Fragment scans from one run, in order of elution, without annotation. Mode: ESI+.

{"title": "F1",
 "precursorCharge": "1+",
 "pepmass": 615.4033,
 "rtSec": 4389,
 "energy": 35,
 "productMz": [524.398, 598.516, 523.327, 597.739, 580.517, 221.214, 506.489, 558.339, 222.246, 542.436],
 "relInt": [100, 81, 28, 23, 11, 10, 10, 8, 7, 7]}

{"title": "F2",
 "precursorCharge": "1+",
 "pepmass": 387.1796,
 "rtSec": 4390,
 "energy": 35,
 "productMz": [281.075, 262.929, 127.024, 265.192, 119.043, 233.037, 369.202, 144.890, 245.091, 340.671],
 "relInt": [100, 69, 48, 47, 39, 27, 18, 16, 14, 10]}

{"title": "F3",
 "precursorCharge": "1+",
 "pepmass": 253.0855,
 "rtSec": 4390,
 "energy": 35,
 "productMz": [150.932, 238.094, 225.174, 128.998, 235.178, 197.143, 207.049, 167.080, 103.065, 152.130],
 "relInt": [100, 14, 13, 9, 8, 7, 4, 3, 3, 3]}

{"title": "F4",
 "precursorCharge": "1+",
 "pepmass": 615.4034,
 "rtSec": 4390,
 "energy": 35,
 "productMz": [524.342, 598.554, 523.459, 597.899, 580.531, 221.181, 558.406, 390.257, 542.441, 222.151],
 "relInt": [100, 78, 37, 24, 18, 10, 8, 8, 8, 7]}

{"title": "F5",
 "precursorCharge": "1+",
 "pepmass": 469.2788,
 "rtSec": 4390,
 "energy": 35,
 "productMz": [308.301, 452.260, 307.343, 434.348, 416.290, 216.262, 215.123, 234.180, 342.348, 350.155],
 "relInt": [100, 45, 44, 30, 29, 28, 20, 17, 14, 9]}

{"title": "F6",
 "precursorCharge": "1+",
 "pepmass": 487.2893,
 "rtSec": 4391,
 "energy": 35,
 "productMz": [470.675, 442.184, 410.990, 469.875, 392.347, 439.315, 415.194, 471.517, 305.130, 329.854],
 "relInt": [100, 80, 34, 31, 26, 23, 22, 22, 21, 20]}

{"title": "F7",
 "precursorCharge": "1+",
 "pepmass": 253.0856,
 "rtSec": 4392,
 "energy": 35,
 "productMz": [151.004, 238.123, 225.055, 129.022, 235.134, 239.114, 197.043, 185.166, 178.996, 151.918],
 "relInt": [100, 20, 10, 9, 9, 6, 4, 4, 4, 4]}

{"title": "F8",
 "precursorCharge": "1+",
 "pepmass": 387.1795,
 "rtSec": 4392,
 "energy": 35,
 "productMz": [281.001, 263.031, 126.938, 119.012, 265.151, 368.902, 233.072, 137.031, 145.000, 245.016],
 "relInt": [100, 65, 49, 43, 43, 33, 26, 14, 13, 10]}

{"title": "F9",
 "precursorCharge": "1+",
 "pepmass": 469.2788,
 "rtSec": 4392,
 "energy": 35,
 "productMz": [308.331, 452.168, 307.186, 416.263, 434.321, 216.223, 324.192, 234.285, 342.237, 360.399],
 "relInt": [100, 45, 34, 32, 26, 20, 14, 11, 9, 9]}

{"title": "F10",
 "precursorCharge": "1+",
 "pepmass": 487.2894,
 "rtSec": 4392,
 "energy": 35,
 "productMz": [470.344, 442.221, 396.197, 323.029, 471.438, 398.020, 426.188, 429.456, 381.423, 442.912],
 "relInt": [100, 80, 66, 42, 40, 27, 23, 21, 20, 19]}

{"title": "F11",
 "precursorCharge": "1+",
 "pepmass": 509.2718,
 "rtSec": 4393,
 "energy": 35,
 "productMz": [347.352, 203.002, 259.097, 491.412, 184.934, 490.691, 492.576, 309.124, 365.154, 329.386],
 "relInt": [100, 94, 68, 20, 19, 16, 15, 11, 10, 9]}

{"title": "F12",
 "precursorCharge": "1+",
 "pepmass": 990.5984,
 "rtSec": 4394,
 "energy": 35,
 "productMz": [828.390, 906.723, 860.174, 810.327, 936.452, 558.837, 706.623, 677.311, 707.230, 739.505],
 "relInt": [100, 57, 52, 49, 46, 33, 31, 23, 22, 22]}

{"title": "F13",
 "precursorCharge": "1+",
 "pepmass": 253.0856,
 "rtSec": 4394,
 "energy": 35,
 "productMz": [151.076, 152.075, 238.261, 239.129, 236.117, 225.177, 226.155, 128.980, 129.980, 210.166],
 "relInt": [100, 41, 13, 11, 11, 8, 7, 7, 6, 4]}

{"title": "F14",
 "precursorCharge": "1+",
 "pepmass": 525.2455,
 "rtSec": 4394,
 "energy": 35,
 "productMz": [507.406, 349.138, 466.222, 274.820, 314.980, 451.122, 409.028, 467.415, 365.155, 340.403],
 "relInt": [100, 76, 43, 38, 30, 28, 27, 27, 21, 21]}

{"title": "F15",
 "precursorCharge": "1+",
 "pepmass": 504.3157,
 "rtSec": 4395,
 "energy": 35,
 "productMz": [263.256, 471.112, 425.107, 307.255, 490.873, 488.511, 425.745, 497.432, 381.344, 410.030],
 "relInt": [100, 11, 10, 9, 5, 4, 4, 4, 3, 3]}

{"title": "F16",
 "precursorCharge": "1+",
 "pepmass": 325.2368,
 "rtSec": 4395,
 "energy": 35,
 "productMz": [234.274, 308.242, 216.175, 215.182, 252.202, 270.165, 206.170, 269.114, 136.011, 135.037],
 "relInt": [100, 64, 50, 16, 11, 9, 6, 6, 5, 4]}

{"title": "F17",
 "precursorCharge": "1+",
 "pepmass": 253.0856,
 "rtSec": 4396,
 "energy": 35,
 "productMz": [253.086, 150.999, 152.016, 238.047, 239.138, 128.997, 197.091, 225.152, 184.939, 226.178],
 "relInt": [100, 18, 7, 2, 2, 2, 1, 1, 1, 1]}

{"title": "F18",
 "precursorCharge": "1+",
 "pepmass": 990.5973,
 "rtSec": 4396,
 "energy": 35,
 "productMz": [828.252, 809.783, 972.572, 311.010, 744.183, 838.581, 861.586, 827.303, 304.309, 706.427],
 "relInt": [100, 60, 44, 33, 24, 20, 17, 16, 15, 14]}

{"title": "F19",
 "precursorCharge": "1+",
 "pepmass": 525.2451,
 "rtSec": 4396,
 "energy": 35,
 "productMz": [467.457, 506.858, 367.301, 384.128, 423.491, 478.928, 507.581, 302.136, 363.109, 419.322],
 "relInt": [100, 72, 57, 42, 38, 38, 38, 32, 29, 25]}

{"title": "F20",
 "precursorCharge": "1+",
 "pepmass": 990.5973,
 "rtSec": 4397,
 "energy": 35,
 "productMz": [829.306, 740.415, 706.260, 843.210, 869.297, 941.758, 811.471, 675.501, 861.180, 643.116],
 "relInt": [100, 22, 9, 9, 7, 6, 5, 5, 5, 5]}

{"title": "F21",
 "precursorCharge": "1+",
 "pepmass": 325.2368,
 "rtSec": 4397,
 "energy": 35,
 "productMz": [234.201, 308.165, 216.179, 215.184, 252.229, 270.175, 269.170, 135.006, 298.321, 206.239],
 "relInt": [100, 57, 43, 16, 12, 8, 6, 5, 4, 4]}

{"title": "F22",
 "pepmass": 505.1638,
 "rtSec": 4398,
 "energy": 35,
 "productMz": [469.257, 301.257, 486.347, 470.238, 253.046, 487.152, 325.213, 326.223, 263.134, 233.817],
 "relInt": [100, 75, 48, 40, 28, 22, 16, 14, 13, 11]}

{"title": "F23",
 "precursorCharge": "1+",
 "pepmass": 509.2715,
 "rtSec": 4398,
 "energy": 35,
 "productMz": [347.235, 203.026, 259.125, 185.049, 491.322, 453.329, 441.797, 449.403, 262.969, 463.431],
 "relInt": [100, 85, 69, 20, 17, 12, 9, 7, 7, 7]}

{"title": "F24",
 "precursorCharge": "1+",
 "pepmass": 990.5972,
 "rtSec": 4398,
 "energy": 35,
 "productMz": [829.332, 740.297, 841.392, 871.090, 843.600, 704.627, 937.676, 893.769, 432.121, 793.699],
 "relInt": [100, 42, 13, 9, 9, 9, 9, 8, 8, 8]}

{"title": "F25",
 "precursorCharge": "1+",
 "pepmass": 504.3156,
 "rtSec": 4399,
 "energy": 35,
 "productMz": [263.102, 263.744, 425.238, 307.280, 471.316, 488.208, 254.207, 253.096, 344.290, 489.135],
 "relInt": [100, 18, 12, 9, 7, 5, 5, 5, 4, 3]}

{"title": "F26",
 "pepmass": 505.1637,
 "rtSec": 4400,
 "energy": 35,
 "productMz": [469.285, 486.724, 325.258, 301.181, 253.063, 487.743, 233.122, 470.256, 215.118, 418.776],
 "relInt": [100, 57, 56, 33, 20, 20, 12, 10, 6, 5]}

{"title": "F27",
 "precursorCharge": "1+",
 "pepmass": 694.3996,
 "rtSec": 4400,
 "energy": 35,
 "productMz": [353.190, 675.860, 514.923, 676.678, 261.135, 659.215, 507.044, 341.250, 335.167, 385.449],
 "relInt": [100, 68, 42, 41, 32, 26, 24, 21, 15, 14]}

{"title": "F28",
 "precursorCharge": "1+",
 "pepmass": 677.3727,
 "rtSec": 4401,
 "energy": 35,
 "productMz": [659.541, 515.312, 601.175, 641.179, 619.062, 461.493, 547.302, 434.505, 391.104, 658.816],
 "relInt": [100, 38, 28, 21, 21, 18, 14, 12, 12, 11]}

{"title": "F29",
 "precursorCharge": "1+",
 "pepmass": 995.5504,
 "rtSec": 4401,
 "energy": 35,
 "productMz": [795.675, 976.822, 861.499, 833.158, 801.589, 941.423, 711.407, 977.510, 699.312],
 "relInt": [100, 66, 54, 51, 49, 38, 35, 35, 32]}

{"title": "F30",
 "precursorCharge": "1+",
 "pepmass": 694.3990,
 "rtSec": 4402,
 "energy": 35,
 "productMz": [353.244, 676.495, 261.167, 675.457, 514.209, 514.996, 497.365, 659.202, 453.433, 639.399],
 "relInt": [100, 37, 32, 28, 23, 18, 15, 10, 9, 8]}

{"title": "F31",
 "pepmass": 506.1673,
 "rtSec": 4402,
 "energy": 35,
 "productMz": [263.144, 263.771, 425.355, 307.339, 254.147, 252.950, 289.098, 292.946, 344.137, 275.043],
 "relInt": [100, 21, 15, 7, 7, 3, 3, 3, 3, 3]}

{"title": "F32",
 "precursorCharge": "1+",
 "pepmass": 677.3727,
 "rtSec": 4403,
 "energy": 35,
 "productMz": [659.502, 543.150, 658.680, 515.556, 550.689, 315.039, 505.713, 434.400, 489.103, 512.931],
 "relInt": [100, 64, 63, 55, 48, 41, 37, 34, 33, 30]}

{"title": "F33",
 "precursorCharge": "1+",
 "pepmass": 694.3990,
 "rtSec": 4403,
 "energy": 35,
 "productMz": [353.435, 597.685, 677.671, 677.047, 455.305, 498.166, 581.314, 336.122, 335.210, 635.396],
 "relInt": [100, 89, 67, 52, 45, 40, 39, 36, 36, 34]}

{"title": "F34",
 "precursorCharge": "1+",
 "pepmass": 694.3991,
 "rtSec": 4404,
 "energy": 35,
 "productMz": [677.350, 515.338, 353.661, 336.183, 420.450, 622.441, 462.443, 635.555, 561.226, 651.494],
 "relInt": [100, 84, 64, 60, 41, 36, 34, 31, 30, 26]}

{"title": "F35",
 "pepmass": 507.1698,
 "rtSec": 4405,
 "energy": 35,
 "productMz": [263.783, 263.093, 489.315, 307.381, 425.981, 389.427, 498.167, 425.272, 308.349, 253.304],
 "relInt": [100, 83, 22, 20, 16, 12, 12, 11, 10, 10]}

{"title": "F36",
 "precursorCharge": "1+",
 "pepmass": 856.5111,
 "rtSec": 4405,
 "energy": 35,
 "productMz": [605.083, 263.082, 366.822, 604.325, 603.456, 694.258, 454.690, 676.409, 616.283, 542.832],
 "relInt": [100, 81, 50, 35, 30, 28, 27, 27, 27, 26]}

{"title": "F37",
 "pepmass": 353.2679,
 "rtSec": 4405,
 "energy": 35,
 "productMz": [261.200, 335.330, 243.205, 309.057, 279.257, 263.135, 163.102, 173.117, 179.120, 177.151],
 "relInt": [100, 28, 27, 17, 13, 8, 5, 5, 4, 4]}

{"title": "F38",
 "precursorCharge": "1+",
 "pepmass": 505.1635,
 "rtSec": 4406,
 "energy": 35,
 "productMz": [263.037, 263.783, 255.182, 489.327, 425.314, 253.160, 426.167, 254.151, 419.470, 447.118],
 "relInt": [100, 100, 29, 24, 19, 17, 16, 11, 11, 10]}

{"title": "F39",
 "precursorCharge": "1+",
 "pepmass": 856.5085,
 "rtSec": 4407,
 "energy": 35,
 "productMz": [605.011, 455.102, 838.197, 612.380, 262.899, 353.249, 322.985, 604.199, 279.285, 367.022],
 "relInt": [100, 27, 26, 26, 26, 25, 23, 21, 20, 17]}

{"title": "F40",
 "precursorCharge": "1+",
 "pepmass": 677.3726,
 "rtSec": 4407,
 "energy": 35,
 "productMz": [544.128, 590.374, 460.144, 516.236, 621.567, 434.758, 464.139, 564.607, 660.011, 428.141],
 "relInt": [100, 94, 74, 72, 72, 64, 51, 50, 48, 45]}

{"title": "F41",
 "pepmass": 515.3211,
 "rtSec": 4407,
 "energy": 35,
 "productMz": [497.333, 389.352, 253.065, 307.324, 433.774, 423.235, 499.728, 437.321, 479.354, 325.071],
 "relInt": [100, 71, 48, 46, 44, 32, 27, 25, 25, 24]}

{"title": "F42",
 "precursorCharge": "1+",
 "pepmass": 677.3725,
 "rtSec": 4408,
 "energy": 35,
 "productMz": [660.331, 551.537, 606.792, 381.309, 271.036, 590.502, 631.976, 306.232, 591.986, 619.034],
 "relInt": [100, 47, 46, 37, 28, 26, 23, 21, 21, 21]}

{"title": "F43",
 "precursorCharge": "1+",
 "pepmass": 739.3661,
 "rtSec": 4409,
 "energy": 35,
 "productMz": [721.473, 433.209, 487.090, 722.672, 497.288, 577.232, 535.101, 403.195, 486.279, 637.431],
 "relInt": [100, 70, 54, 50, 47, 38, 33, 32, 32, 32]}

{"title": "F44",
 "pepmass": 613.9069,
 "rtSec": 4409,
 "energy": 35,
 "productMz": [595.369, 581.337, 553.571, 596.073, 577.364, 479.054, 362.097, 526.042, 555.255, 485.466],
 "relInt": [100, 64, 37, 36, 34, 30, 30, 26, 24, 21]}

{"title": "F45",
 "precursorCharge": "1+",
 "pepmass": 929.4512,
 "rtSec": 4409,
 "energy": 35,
 "productMz": [767.378, 766.442, 855.431, 805.451, 749.300, 451.424, 735.332, 868.950, 871.782, 479.233],
 "relInt": [100, 85, 70, 58, 40, 36, 35, 31, 30, 20]}

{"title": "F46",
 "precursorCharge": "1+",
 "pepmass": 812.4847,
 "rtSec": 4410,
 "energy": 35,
 "productMz": [620.102, 323.149, 491.269, 251.182, 498.862, 325.067, 279.119, 306.951, 263.190, 366.919],
 "relInt": [100, 44, 37, 27, 22, 17, 15, 15, 15, 14]}

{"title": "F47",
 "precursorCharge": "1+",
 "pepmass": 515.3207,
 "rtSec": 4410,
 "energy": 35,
 "productMz": [389.288, 353.224, 497.392, 253.072, 437.456, 457.084, 423.225, 311.060, 427.193, 479.445],
 "relInt": [100, 90, 86, 62, 37, 29, 26, 21, 21, 21]}

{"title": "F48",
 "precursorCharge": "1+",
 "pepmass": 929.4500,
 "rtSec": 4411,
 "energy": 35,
 "productMz": [767.399, 429.085, 669.311, 465.460, 603.556, 897.552, 335.218, 291.273, 798.593, 678.653],
 "relInt": [100, 33, 29, 26, 25, 25, 24, 23, 23, 20]}

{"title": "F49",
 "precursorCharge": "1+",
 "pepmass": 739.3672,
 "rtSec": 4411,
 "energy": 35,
 "productMz": [720.804, 579.154, 443.499, 559.457, 577.355, 721.452, 612.478, 693.087, 567.457, 475.177],
 "relInt": [100, 65, 52, 48, 48, 43, 42, 41, 40, 39]}

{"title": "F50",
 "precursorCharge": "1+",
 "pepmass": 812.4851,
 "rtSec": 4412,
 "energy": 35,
 "productMz": [263.019, 620.181, 235.033, 279.059, 251.102, 322.973, 776.404, 632.458, 542.905, 705.163],
 "relInt": [100, 94, 70, 65, 64, 58, 40, 35, 34, 24]}

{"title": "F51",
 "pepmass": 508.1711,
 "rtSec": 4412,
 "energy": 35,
 "productMz": [490.402, 255.043, 347.295, 203.014, 253.208, 259.073, 448.452, 254.110, 491.240, 489.350],
 "relInt": [100, 91, 87, 68, 59, 55, 43, 38, 37, 36]}

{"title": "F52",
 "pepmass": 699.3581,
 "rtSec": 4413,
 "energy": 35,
 "productMz": [537.378, 538.418, 347.176],
 "relInt": [100, 16, 3]}

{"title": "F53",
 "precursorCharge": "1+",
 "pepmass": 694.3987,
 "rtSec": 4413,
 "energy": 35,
 "productMz": [615.570, 358.102, 534.649, 453.052, 500.275, 396.295, 516.626, 444.133, 485.255, 636.387],
 "relInt": [100, 26, 15, 14, 12, 12, 11, 10, 9, 8]}

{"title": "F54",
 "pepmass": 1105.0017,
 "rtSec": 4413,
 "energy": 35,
 "productMz": [930.589, 551.593, 795.697, 813.582, 762.519, 497.240, 867.716, 820.082, 528.325, 879.485],
 "relInt": [100, 100, 72, 70, 66, 66, 63, 58, 55, 49]}

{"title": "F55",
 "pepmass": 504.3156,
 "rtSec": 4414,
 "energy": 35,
 "productMz": [460.284, 445.478, 433.421, 425.267, 486.824, 417.406, 461.716, 346.309, 432.483, 263.215],
 "relInt": [100, 40, 40, 37, 35, 32, 30, 28, 28, 20]}

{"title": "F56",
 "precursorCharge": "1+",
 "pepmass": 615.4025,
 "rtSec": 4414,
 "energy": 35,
 "productMz": [523.371, 597.349, 221.189, 505.379, 579.456, 389.343, 557.425, 509.415, 541.443, 429.212],
 "relInt": [100, 61, 11, 10, 10, 8, 7, 7, 5, 5]}

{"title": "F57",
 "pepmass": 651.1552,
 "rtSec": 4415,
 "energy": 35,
 "productMz": [271.114, 524.500, 519.114, 565.076, 433.180, 399.109, 525.256, 475.196, 397.927, 403.181],
 "relInt": [100, 78, 67, 6, 6, 5, 4, 4, 4, 3]}

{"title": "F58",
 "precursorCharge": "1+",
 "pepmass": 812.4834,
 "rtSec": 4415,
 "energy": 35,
 "productMz": [271.172, 395.843, 251.020, 715.497, 323.056, 620.996, 350.886, 295.101, 263.201, 794.977],
 "relInt": [100, 94, 87, 85, 74, 70, 61, 60, 54, 52]}

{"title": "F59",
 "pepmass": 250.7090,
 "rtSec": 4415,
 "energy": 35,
 "productMz": [223.167, 149.052, 222.246, 167.042, 104.980, 207.841],
 "relInt": [100, 60, 31, 8, 6, 4]}

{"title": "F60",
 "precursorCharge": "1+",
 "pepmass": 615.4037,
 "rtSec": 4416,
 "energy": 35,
 "productMz": [523.388, 597.425, 221.063, 579.501, 505.332, 509.370, 557.405, 389.295, 287.186, 363.276],
 "relInt": [100, 66, 13, 12, 10, 7, 7, 7, 5, 5]}

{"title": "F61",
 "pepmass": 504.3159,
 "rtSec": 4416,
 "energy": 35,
 "productMz": [461.382, 460.253, 432.105, 362.280, 257.052, 348.148, 486.034],
 "relInt": [100, 76, 70, 37, 33, 33, 25]}

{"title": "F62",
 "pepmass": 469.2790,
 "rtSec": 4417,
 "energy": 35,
 "productMz": [307.304, 451.123, 415.364, 233.206, 433.302, 215.093, 341.313, 239.252, 323.215, 201.224],
 "relInt": [100, 59, 36, 26, 25, 24, 14, 13, 13, 13]}

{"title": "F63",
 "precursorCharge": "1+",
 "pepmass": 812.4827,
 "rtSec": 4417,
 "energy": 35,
 "productMz": [262.977, 279.100, 621.214, 323.033, 235.257, 366.946, 410.802, 553.522, 271.083, 437.261],
 "relInt": [100, 100, 72, 71, 71, 63, 62, 56, 50, 48]}

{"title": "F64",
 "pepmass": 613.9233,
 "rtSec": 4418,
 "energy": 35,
 "productMz": [595.267, 362.240, 524.789, 596.407, 521.685, 568.018, 591.751, 473.400, 514.298, 361.103],
 "relInt": [100, 67, 33, 33, 27, 27, 20, 17, 17, 17]}

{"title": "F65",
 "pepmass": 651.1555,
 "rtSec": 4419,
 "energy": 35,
 "productMz": [271.071, 524.489, 519.086, 565.144, 398.043, 525.194, 433.079, 399.064, 475.156, 453.313],
 "relInt": [100, 82, 58, 6, 5, 4, 4, 4, 3, 2]}

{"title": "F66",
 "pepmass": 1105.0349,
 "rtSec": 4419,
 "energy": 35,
 "productMz": [942.568, 1014.022, 795.610, 559.550, 723.419, 542.429, 957.230, 368.000, 604.474, 1087.410],
 "relInt": [100, 56, 50, 47, 46, 38, 38, 38, 35, 34]}

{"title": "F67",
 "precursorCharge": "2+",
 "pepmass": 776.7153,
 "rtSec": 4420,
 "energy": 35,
 "productMz": [758.264, 549.568, 1064.032, 507.191, 524.270, 469.279, 544.337, 742.547, 576.532, 523.606],
 "relInt": [100, 84, 51, 47, 46, 30, 30, 29, 27, 25]}

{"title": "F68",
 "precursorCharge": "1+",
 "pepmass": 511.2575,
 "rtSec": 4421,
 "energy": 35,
 "productMz": [253.132, 493.040, 451.324, 258.884, 295.072, 449.690, 341.044, 466.036, 239.100, 367.056],
 "relInt": [100, 39, 16, 8, 7, 6, 6, 6, 5, 5]}

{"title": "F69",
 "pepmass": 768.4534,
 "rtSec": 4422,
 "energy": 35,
 "productMz": [278.939, 263.084, 366.868, 251.050, 322.779, 732.104, 455.046, 235.039, 365.319, 514.938],
 "relInt": [100, 78, 56, 45, 36, 35, 34, 32, 29, 24]}

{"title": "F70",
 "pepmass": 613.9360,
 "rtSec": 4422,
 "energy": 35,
 "productMz": [595.242, 553.399, 581.324, 362.108, 360.880, 365.210, 493.349, 521.383, 540.201, 394.076],
 "relInt": [100, 48, 42, 37, 27, 25, 24, 23, 22, 21]}

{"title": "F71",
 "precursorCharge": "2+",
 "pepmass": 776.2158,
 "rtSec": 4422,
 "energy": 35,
 "productMz": [758.567, 679.539, 716.704, 735.310, 565.515, 498.441, 483.194, 553.612, 577.994, 453.404],
 "relInt": [100, 49, 46, 39, 39, 37, 34, 31, 31, 31]}

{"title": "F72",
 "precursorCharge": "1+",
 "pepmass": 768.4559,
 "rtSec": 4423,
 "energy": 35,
 "productMz": [263.107, 235.079, 251.000, 278.832, 323.002, 338.906, 690.887, 732.338, 367.025, 365.230],
 "relInt": [100, 94, 86, 76, 73, 48, 47, 42, 37, 33]}

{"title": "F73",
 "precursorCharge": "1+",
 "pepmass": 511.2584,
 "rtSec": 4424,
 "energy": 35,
 "productMz": [253.173, 493.424, 259.158, 453.326, 355.720, 239.216, 492.567, 467.130, 465.427, 257.324],
 "relInt": [100, 23, 17, 11, 7, 7, 6, 6, 5, 4]}

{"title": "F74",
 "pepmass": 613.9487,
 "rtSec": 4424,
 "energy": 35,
 "productMz": [595.271, 596.187, 425.229, 583.335, 553.554, 351.107, 405.459, 400.300, 362.165, 539.627],
 "relInt": [100, 46, 33, 32, 30, 28, 26, 26, 25, 20]}

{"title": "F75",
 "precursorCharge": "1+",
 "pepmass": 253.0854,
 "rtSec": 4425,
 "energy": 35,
 "productMz": [150.961, 238.144, 197.068, 225.003, 128.952, 151.984, 103.093, 239.282, 142.979, 104.921],
 "relInt": [100, 12, 9, 7, 6, 4, 4, 4, 3, 3]}

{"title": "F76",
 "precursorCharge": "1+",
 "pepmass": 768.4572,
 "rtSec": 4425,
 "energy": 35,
 "productMz": [733.541, 278.934, 263.039, 235.035, 251.021, 324.140, 322.998, 366.114, 411.242, 655.424],
 "relInt": [100, 79, 77, 74, 58, 51, 50, 40, 36, 32]}

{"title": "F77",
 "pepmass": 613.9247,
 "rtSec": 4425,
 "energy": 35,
 "productMz": [595.301, 309.279, 596.193, 399.276, 361.071, 569.253, 483.256, 479.240, 509.577, 367.053],
 "relInt": [100, 43, 37, 36, 30, 30, 30, 27, 27, 26]}

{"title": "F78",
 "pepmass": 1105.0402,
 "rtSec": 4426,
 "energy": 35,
 "productMz": [942.758, 1050.582, 1086.312, 375.096, 942.024, 777.211, 924.644, 1041.005, 1054.042, 975.864],
 "relInt": [100, 46, 42, 41, 41, 39, 37, 33, 32, 27]}

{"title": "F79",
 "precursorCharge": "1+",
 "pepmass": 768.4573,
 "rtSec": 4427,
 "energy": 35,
 "productMz": [279.077, 251.143, 234.939, 455.043, 252.110, 263.050, 733.745, 366.834, 324.041, 264.143],
 "relInt": [100, 95, 91, 63, 59, 59, 58, 53, 52, 49]}

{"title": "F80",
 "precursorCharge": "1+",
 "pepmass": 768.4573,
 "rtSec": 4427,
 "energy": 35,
 "productMz": [251.900, 752.173, 734.500, 369.000, 630.734, 237.104, 253.174, 735.168, 351.897, 545.185],
 "relInt": [100, 94, 90, 74, 54, 53, 52, 51, 50, 47]}

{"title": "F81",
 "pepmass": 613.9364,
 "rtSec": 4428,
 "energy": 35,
 "productMz": [595.478, 577.428, 596.403, 479.565, 555.498, 525.345, 309.191, 521.493, 339.353, 566.833],
 "relInt": [100, 74, 54, 26, 25, 24, 24, 22, 19, 19]}

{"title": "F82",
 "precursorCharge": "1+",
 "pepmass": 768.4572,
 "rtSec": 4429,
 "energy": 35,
 "productMz": [234.793, 265.029, 734.582, 253.053, 252.086, 263.152, 535.595, 236.053, 721.280, 221.020],
 "relInt": [100, 84, 75, 60, 57, 55, 52, 45, 43, 39]}

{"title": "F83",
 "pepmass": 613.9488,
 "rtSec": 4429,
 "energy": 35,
 "productMz": [595.343, 595.989, 451.282, 578.957, 427.370, 360.356, 555.446, 532.124, 281.280, 447.190],
 "relInt": [100, 98, 80, 45, 43, 35, 33, 32, 29, 29]}

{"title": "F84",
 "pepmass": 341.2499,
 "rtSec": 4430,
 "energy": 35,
 "productMz": [323.263, 135.117, 305.253, 121.038, 148.971],
 "relInt": [100, 4, 3, 3, 2]}

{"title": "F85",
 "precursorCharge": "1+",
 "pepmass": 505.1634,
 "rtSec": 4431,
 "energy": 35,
 "productMz": [253.113, 487.442, 301.153, 477.337, 387.230, 373.194, 460.881, 385.381, 343.291, 403.176],
 "relInt": [100, 32, 22, 7, 6, 6, 6, 6, 5, 5]}

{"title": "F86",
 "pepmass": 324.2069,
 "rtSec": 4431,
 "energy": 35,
 "productMz": [268.131, 212.109],
 "relInt": [100, 3]}

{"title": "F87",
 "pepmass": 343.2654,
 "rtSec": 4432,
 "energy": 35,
 "productMz": [325.164, 307.169, 314.352],
 "relInt": [100, 5, 4]}

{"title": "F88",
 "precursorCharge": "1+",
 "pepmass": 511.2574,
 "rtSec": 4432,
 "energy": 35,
 "productMz": [438.698, 254.245, 494.363, 386.029, 437.845, 326.279, 236.198, 476.830, 466.288, 352.157],
 "relInt": [100, 71, 52, 39, 36, 26, 24, 21, 20, 17]}

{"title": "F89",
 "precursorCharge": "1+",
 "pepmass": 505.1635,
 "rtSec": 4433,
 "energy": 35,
 "productMz": [253.153, 301.170, 487.364, 486.543, 405.277, 462.290, 459.326, 307.233, 384.885, 488.018],
 "relInt": [100, 53, 27, 18, 14, 13, 9, 9, 7, 7]}

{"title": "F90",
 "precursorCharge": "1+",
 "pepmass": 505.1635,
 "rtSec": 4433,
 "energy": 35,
 "productMz": [254.151, 253.147, 462.365, 488.263, 302.314, 300.953, 489.107, 470.132, 419.829, 360.225],
 "relInt": [100, 99, 80, 58, 37, 32, 27, 26, 22, 22]}

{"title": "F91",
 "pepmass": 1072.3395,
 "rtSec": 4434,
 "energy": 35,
 "productMz": [908.601, 409.429, 844.029, 942.397, 909.648, 780.379, 852.849, 943.556, 971.748, 895.543],
 "relInt": [100, 46, 32, 30, 28, 28, 23, 16, 15, 14]}

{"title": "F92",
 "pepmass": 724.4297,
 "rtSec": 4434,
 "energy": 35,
 "productMz": [262.961, 218.991, 251.120, 234.830, 706.471, 688.865, 278.879, 411.034, 365.057, 321.097],
 "relInt": [100, 78, 70, 68, 68, 55, 51, 49, 47, 41]}

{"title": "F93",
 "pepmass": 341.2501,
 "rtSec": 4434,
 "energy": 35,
 "productMz": [323.213, 247.283, 135.028, 120.979, 305.201, 156.944],
 "relInt": [100, 5, 4, 4, 2, 2]}

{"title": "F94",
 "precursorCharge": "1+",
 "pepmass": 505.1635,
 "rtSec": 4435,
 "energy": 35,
 "productMz": [488.135, 253.261, 254.196, 462.338, 447.478, 194.089, 489.463, 478.456, 172.189, 204.006],
 "relInt": [100, 75, 74, 60, 25, 23, 19, 18, 17, 17]}

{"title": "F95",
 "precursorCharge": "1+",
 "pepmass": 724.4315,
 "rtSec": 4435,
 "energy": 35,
 "productMz": [234.937, 251.158, 322.874, 367.041, 263.033, 218.958, 278.967, 689.106, 411.154, 320.952],
 "relInt": [100, 78, 70, 62, 52, 48, 44, 38, 34, 33]}

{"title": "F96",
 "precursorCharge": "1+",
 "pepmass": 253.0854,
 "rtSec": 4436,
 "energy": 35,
 "productMz": [151.963, 153.016, 150.938, 237.107, 130.128, 240.074, 227.105, 239.089, 128.995, 197.107],
 "relInt": [100, 67, 65, 26, 21, 18, 15, 12, 9, 7]}

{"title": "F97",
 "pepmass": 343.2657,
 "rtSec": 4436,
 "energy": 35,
 "productMz": [325.168, 314.374, 307.358],
 "relInt": [100, 4, 4]}

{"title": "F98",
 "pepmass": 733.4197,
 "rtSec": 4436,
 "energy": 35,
 "productMz": [714.903, 561.053, 505.757, 635.507, 547.359, 527.326, 704.380, 599.440, 601.127, 586.331],
 "relInt": [100, 81, 76, 50, 42, 32, 30, 28, 27, 26]}

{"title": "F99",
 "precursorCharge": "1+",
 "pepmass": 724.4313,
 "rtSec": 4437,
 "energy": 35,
 "productMz": [235.103, 251.009, 278.956, 218.985, 263.065, 411.229, 368.048, 322.913, 252.055, 366.942],
 "relInt": [100, 84, 80, 67, 66, 65, 46, 45, 43, 42]}

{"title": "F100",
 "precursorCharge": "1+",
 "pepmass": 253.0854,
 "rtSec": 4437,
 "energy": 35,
 "productMz": [151.952, 153.010, 237.026, 151.004, 130.118, 240.080, 227.213, 213.198, 195.098, 211.016],
 "relInt": [100, 83, 64, 51, 47, 38, 20, 15, 13, 12]}

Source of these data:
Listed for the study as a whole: Petroselinum crispum, blank sample
MS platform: LTQ-FT (Thermo Fisher Scientific)
Sample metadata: cultivar: Paramount; treatment: greenhouse grown, 34S labeled; tissue: shoot; organism: Petroselinum crispum
Title: LC-MS analysis of parsley
Accession: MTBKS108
